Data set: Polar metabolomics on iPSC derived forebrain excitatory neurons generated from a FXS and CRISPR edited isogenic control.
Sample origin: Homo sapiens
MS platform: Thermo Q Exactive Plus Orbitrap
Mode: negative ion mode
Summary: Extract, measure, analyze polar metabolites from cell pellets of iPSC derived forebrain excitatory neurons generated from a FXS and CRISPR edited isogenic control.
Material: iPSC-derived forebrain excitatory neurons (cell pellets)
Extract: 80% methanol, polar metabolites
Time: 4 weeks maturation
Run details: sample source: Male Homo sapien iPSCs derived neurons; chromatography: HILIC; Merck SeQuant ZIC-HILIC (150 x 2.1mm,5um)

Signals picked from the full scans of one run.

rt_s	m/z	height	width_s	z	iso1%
841	163.039	3.2e4	36	-	-
841	178.073	3.2e4	6	-	-
841	158.054	3.1e4	10	-	-
843	76.969	2.7e5	115	-	-
847	155.035	5.3e4	23	-	-
847	269.116	4.2e4	4	-	-
847	186.066	3.4e4	12	-	-
847	249.089	3.1e4	3	-	-
849	151.039	3.8e4	32	-	-
850	103.039	3.9e4	38	-	-
850	140.071	3.4e4	15	-	-
850	94.971	3.2e4	58	-	-
853	115.029	4.7e4	15	-	-
853	217.073	4.1e4	12	-	-
853	180.077	3.1e4	16	-	-
855	117.020	7.0e4	9	-	-
855	134.071	6.4e4	6	-	-
855	143.035	4.7e4	10	-	-
855	170.046	3.8e4	10	-	-
855	123.030	3.8e4	7	-	-
855	79.029	3.7e4	16	-	-
855	189.041	3.7e4	26	-	-
855	294.868	3.3e4	66	-	-
855	146.046	3.2e4	6	-	-
855	153.030	3.2e4	17	-	-
857	213.186	3.8e4	52	-	-
857	117.055	3.8e4	193	-	-
857	91.039	3.6e4	28	-	-
857	211.097	3.2e4	10	-	-
860	122.035	2.7e5	6	-	-
860	216.934	3.5e4	22	-	-
863	80.964	2.8e5	10	-	-
866	199.073	5.2e4	35	-	-
866	190.062	5.1e4	33	-	-
866	220.084	3.6e4	6	-	-
866	218.104	3.4e4	6	-	-
868	196.909	3.3e4	13	-	-
871	212.057	3.9e4	23	-	-
871	182.046	3.8e4	9	-	-
872	118.903	1.8e5	58	-	-
872	99.925	1.0e5	125	-	-
872	122.966	3.4e4	39	-	-
873	143.035	3.5e4	7	-	-
875	117.020	8.3e4	16	-	-
875	104.024	4.6e4	19	-	-
875	118.003	4.4e4	17	-	-
875	217.073	4.2e4	10	-	-
875	185.046	4.1e4	16	-	-
875	84.019	3.8e4	16	-	-
875	141.030	3.3e4	19	-	-
875	126.019	3.2e4	13	-	-
878	134.894	2.0e5	26	-	-
882	143.107	1.9e5	244	-	-
882	94.992	1.3e5	113	-	-
889	152.045	1.0e5	19	-	-
889	219.088	4.0e4	19	-	-
891	135.030	9.4e4	19	-	-
891	117.020	9.0e4	16	-	-
891	147.030	7.4e4	17	-	-
891	155.035	6.0e4	7	-	-
891	79.029	5.4e4	7	-	-
891	115.014	4.8e4	4	-	-
891	123.030	4.7e4	15	-	-
891	84.019	4.6e4	28	-	-
891	147.055	4.5e4	9	-	-
891	165.041	4.2e4	26	-	-
891	76.003	4.2e4	10	-	-
891	132.039	4.1e4	35	-	-
891	141.066	3.7e4	9	-	-
891	141.029	3.6e4	7	-	-
891	108.032	3.6e4	9	-	-
891	116.932	3.4e4	16	-	-
891	119.035	3.4e4	7	-	-
891	144.019	3.4e4	9	-	-
891	168.040	3.3e4	10	-	-
891	215.093	3.3e4	6	-	-
891	158.054	3.2e4	6	-	-
892	115.029	3.4e4	23	-	-
898	170.046	3.6e4	13	-	-
898	94.037	3.6e4	60	-	-
900	87.044	2.1e5	61	-	-
900	226.073	7.9e4	3	-	-
900	115.050	4.2e4	80	-	-
900	117.045	4.2e4	19	-	-
900	227.068	4.0e4	4	-	-
900	118.003	3.5e4	13	-	-
900	211.097	3.3e4	20	-	-
900	282.111	3.3e4	4	-	-
901	294.831	5.0e4	98	-	-
901	160.892	3.2e4	30	-	-
907	74.992	1.1e5	96	-	-
907	196.909	4.0e4	93	-	-
907	151.039	3.3e4	46	-	-
908	81.044	2.4e5	77	-	-
908	117.019	1.5e5	6	-	-
908	143.035	6.4e4	13	-	-
908	243.100	6.4e4	6	-	-
908	218.068	6.1e4	41	-	-
908	118.003	5.6e4	23	-	-
908	215.093	4.9e4	19	-	-
908	188.093	4.4e4	7	-	-
908	220.084	4.2e4	6	-	-
908	215.057	3.8e4	7	-	-
908	163.050	3.6e4	7	-	-
910	197.082	4.1e4	15	-	-
911	117.019	1.2e5	4	-	-
911	226.073	7.1e4	13	-	-
911	176.082	6.7e4	17	-	-
911	237.089	6.7e4	10	-	-
911	232.084	6.3e4	3	-	-
913	116.923	3.8e4	19	-	-
916	155.035	5.7e4	28	-	-
916	182.056	4.0e4	22	-	-
916	104.034	3.4e4	7	-	-
916	187.073	3.2e4	7	-	-
921	117.020	1.3e5	9	-	-
921	117.045	4.9e4	26	-	-
921	174.041	3.9e4	9	-	-
921	187.098	3.5e4	20	-	-
921	196.935	3.2e4	20	-	-
924	239.105	5.3e4	3	-	-
924	116.931	3.7e4	6	-	-
924	159.893	3.3e4	22	-	-
924	127.014	3.2e4	26	-	-
924	137.054	3.2e4	15	-	-
926	134.071	8.1e4	26	-	-
926	108.032	3.2e4	16	-	-
927	95.024	2.7e5	49	-	-
927	115.075	1.8e5	116	-	-
927	94.003	1.5e5	25	-	-
927	142.040	9.1e4	38	-	-
927	104.024	7.5e4	28	-	-
927	241.084	7.3e4	3	-	-
927	119.035	6.7e4	12	-	-
927	230.104	6.4e4	3	-	-
927	215.093	5.4e4	9	-	-
927	178.073	5.2e4	6	-	-
927	84.019	5.2e4	32	-	-
927	212.057	4.6e4	45	-	-
927	141.066	3.9e4	20	-	-
927	136.014	3.5e4	9	-	-
927	215.068	3.5e4	15	-	-
927	227.105	3.3e4	6	-	-
927	215.057	3.2e4	17	-	-
927	151.039	3.1e4	13	-	-
930	182.046	5.0e4	9	-	-
932	87.044	2.4e5	16	-	-
932	117.019	8.1e4	6	-	-
932	94.971	4.0e4	19	-	-
932	163.039	3.6e4	28	-	-
932	158.054	3.5e4	6	-	-
933	219.175	3.1e4	15	-	-
936	188.093	4.4e4	29	-	-
936	126.030	3.9e4	62	-	-
936	118.008	3.2e4	33	-	-
937	87.044	2.1e5	10	-	-
937	117.020	9.1e4	6	-	-
937	118.003	5.6e4	12	-	-
939	172.051	8.3e4	42	-	-
939	180.077	4.7e4	49	-	-
939	153.066	3.6e4	26	-	-
939	128.071	3.2e4	10	-	-
940	81.044	2.4e5	20	-	-
940	117.019	1.9e5	4	-	-
940	94.992	1.8e5	70	-	-
940	159.030	1.0e5	12	-	-
940	89.013	1.0e5	12	-	-
940	226.073	8.5e4	6	-	-
940	132.019	8.3e4	42	-	-
940	155.035	7.9e4	7	-	-
940	203.057	7.2e4	44	-	-
940	232.084	6.9e4	7	-	-
940	170.046	6.9e4	9	-	-
940	190.062	6.5e4	28	-	-
940	199.073	6.3e4	58	-	-
940	146.046	5.9e4	7	-	-
940	219.088	5.3e4	25	-	-
940	174.041	5.3e4	13	-	-
940	160.070	5.3e4	7	-	-
940	115.029	5.2e4	12	-	-
940	230.068	5.2e4	10	-	-
940	223.073	5.1e4	3	-	-
940	192.077	4.9e4	22	-	-
940	220.084	4.7e4	10	-	-
940	119.043	4.6e4	9	-	-
940	212.057	4.6e4	10	-	-
940	186.067	4.6e4	17	-	-
940	189.041	4.5e4	38	-	-
940	119.035	4.4e4	10	-	-
940	144.019	4.3e4	10	-	-
940	201.089	4.1e4	12	-	-
940	108.032	4.0e4	10	-	-
940	95.060	3.9e4	33	-	-
940	229.073	3.8e4	4	-	-
940	126.019	3.8e4	22	-	-
940	227.068	3.7e4	3	-	-
940	258.100	3.6e4	3	-	-
940	164.065	3.6e4	41	-	-
940	227.106	3.4e4	8	-	-
940	170.996	3.2e4	48	-	-
940	188.046	3.2e4	6	-	-
940	174.030	3.2e4	10	-	-
940	234.099	3.1e4	7	-	-
942	116.923	4.1e4	7	-	-
943	116.931	3.8e4	6	-	-
945	117.019	7.2e4	9	-	-
945	107.037	3.1e4	7	-	-
947	116.932	3.4e4	9	-	-
949	87.044	2.1e5	9	-	-
950	82.028	2.3e5	6	-	-
952	117.019	1.1e5	4	-	-
952	212.057	5.5e4	9	-	-
952	132.039	4.3e4	16	-	-
952	168.041	3.9e4	25	-	-
952	207.088	3.5e4	17	-	-
952	117.045	3.5e4	9	-	-
952	141.066	3.3e4	23	-	-
952	194.057	3.2e4	7	-	-
953	158.035	8.5e4	12	-	-
953	188.093	4.4e4	10	-	-
953	84.019	3.9e4	9	-	-
953	192.077	3.9e4	15	-	-
953	141.091	3.2e4	41	-	-
955	82.028	2.6e5	4	-	-
955	144.019	5.2e4	9	-	-
955	178.073	4.9e4	9	-	-
955	182.056	4.4e4	7	-	-
955	201.089	4.2e4	6	-	-
955	220.084	4.1e4	7	-	-
955	186.067	3.7e4	9	-	-
955	197.082	3.7e4	7	-	-
955	215.057	3.6e4	10	-	-
955	221.068	3.4e4	4	-	-
956	104.024	3.5e4	12	-	-
958	116.931	4.0e4	13	-	-
958	118.008	3.3e4	20	-	-
958	140.965	3.3e4	9	-	-
958	122.966	3.3e4	64	-	-
959	74.992	1.2e5	44	-	-
961	76.969	2.6e5	20	-	-
961	116.923	3.9e4	16	-	-
962	196.935	3.7e4	38	-	-
966	116.932	3.7e4	10	-	-
969	116.923	3.6e4	9	-	-
969	148.961	3.3e4	33	-	-
971	95.024	2.7e5	10	-	-
971	117.020	1.4e5	9	-	-
971	199.073	8.3e4	9	-	-
971	79.029	8.1e4	9	-	-
971	218.068	7.2e4	15	-	-
971	104.024	7.2e4	9	-	-
971	94.040	6.7e4	7	-	-
971	123.030	6.7e4	7	-	-
971	119.035	6.1e4	4	-	-
971	97.003	5.3e4	6	-	-
971	115.014	4.7e4	7	-	-
971	227.068	4.4e4	4	-	-
971	180.041	4.3e4	12	-	-
971	231.089	4.2e4	5	-	-
971	72.992	4.2e4	9	-	-
971	136.014	4.2e4	9	-	-
971	192.077	4.1e4	13	-	-
971	186.041	4.0e4	10	-	-
971	182.056	3.8e4	6	-	-
971	257.080	3.5e4	4	-	-
971	217.084	3.5e4	9	-	-
971	234.100	3.4e4	5	-	-
972	134.894	2.7e5	15	-	-
972	182.046	4.9e4	16	-	-
972	170.046	4.8e4	12	-	-
972	168.041	3.7e4	9	-	-
972	117.045	3.7e4	12	-	-
972	126.019	3.5e4	15	-	-
972	215.068	3.4e4	7	-	-
972	151.039	3.3e4	20	-	-
974	158.054	3.6e4	7	-	-
974	174.041	3.6e4	10	-	-
974	172.070	3.2e4	15	-	-
975	196.909	4.4e4	9	-	-
978	117.019	1.2e5	4	-	-
978	108.032	3.3e4	20	-	-
979	116.923	3.5e4	7	-	-
982	294.868	3.4e4	4	-	-
984	117.020	1.1e5	7	-	-
984	187.073	4.7e4	16	-	-
984	97.003	4.6e4	9	-	-
984	144.019	4.0e4	15	-	-
987	105.988	3.7e4	35	-	-
987	151.039	3.3e4	9	-	-
